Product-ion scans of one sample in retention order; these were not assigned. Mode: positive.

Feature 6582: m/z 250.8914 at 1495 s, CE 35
128.954:7 144.927:100

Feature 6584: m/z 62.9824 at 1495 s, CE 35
51.068:1 51.748:1 53.902:1 56.366:2 58.838:2 60.374:2 62.982:100

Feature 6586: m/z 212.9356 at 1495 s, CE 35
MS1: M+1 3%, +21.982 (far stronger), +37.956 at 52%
128.954:100

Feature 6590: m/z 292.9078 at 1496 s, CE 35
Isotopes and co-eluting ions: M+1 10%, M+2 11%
128.953:100 146.925:7 226.936:9 292.908:23

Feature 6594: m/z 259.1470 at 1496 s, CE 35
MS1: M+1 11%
128.954:100

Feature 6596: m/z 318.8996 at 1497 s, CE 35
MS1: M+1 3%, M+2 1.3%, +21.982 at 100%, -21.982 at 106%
128.954:100 234.918:5 274.910:28

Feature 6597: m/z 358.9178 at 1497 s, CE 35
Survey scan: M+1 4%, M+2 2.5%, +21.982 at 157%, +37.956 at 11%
128.954:100 146.926:4 340.882:9

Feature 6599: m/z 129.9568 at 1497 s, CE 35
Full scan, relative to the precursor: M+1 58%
62.982:18 129.957:100

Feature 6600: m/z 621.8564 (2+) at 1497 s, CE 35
128.954:100 413.860:87 658.774:27 698.767:31

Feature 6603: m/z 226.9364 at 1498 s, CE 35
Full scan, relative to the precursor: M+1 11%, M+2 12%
128.954:100

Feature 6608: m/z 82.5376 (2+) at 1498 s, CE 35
71.030:100 71.530:10 80.035:25 82.538:5 100.025:6

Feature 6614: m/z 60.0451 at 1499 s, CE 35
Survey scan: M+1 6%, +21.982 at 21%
60.045:100

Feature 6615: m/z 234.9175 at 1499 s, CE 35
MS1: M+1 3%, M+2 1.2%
128.954:100

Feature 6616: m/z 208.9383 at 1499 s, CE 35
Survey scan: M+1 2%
128.954:100

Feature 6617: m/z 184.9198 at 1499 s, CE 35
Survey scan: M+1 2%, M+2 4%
128.954:15 144.927:100

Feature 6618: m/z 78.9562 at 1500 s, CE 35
50.469:2 53.782:2 57.950:3 61.011:2 62.593:3 62.597:3 63.998:3 66.448:2 66.603:3 77.181:2 78.956:100

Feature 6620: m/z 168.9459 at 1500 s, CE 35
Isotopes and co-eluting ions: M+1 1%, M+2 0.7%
128.954:100

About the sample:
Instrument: Q Exactive
Run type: pooled QC
Method: HILIC positive mode DDA
Sample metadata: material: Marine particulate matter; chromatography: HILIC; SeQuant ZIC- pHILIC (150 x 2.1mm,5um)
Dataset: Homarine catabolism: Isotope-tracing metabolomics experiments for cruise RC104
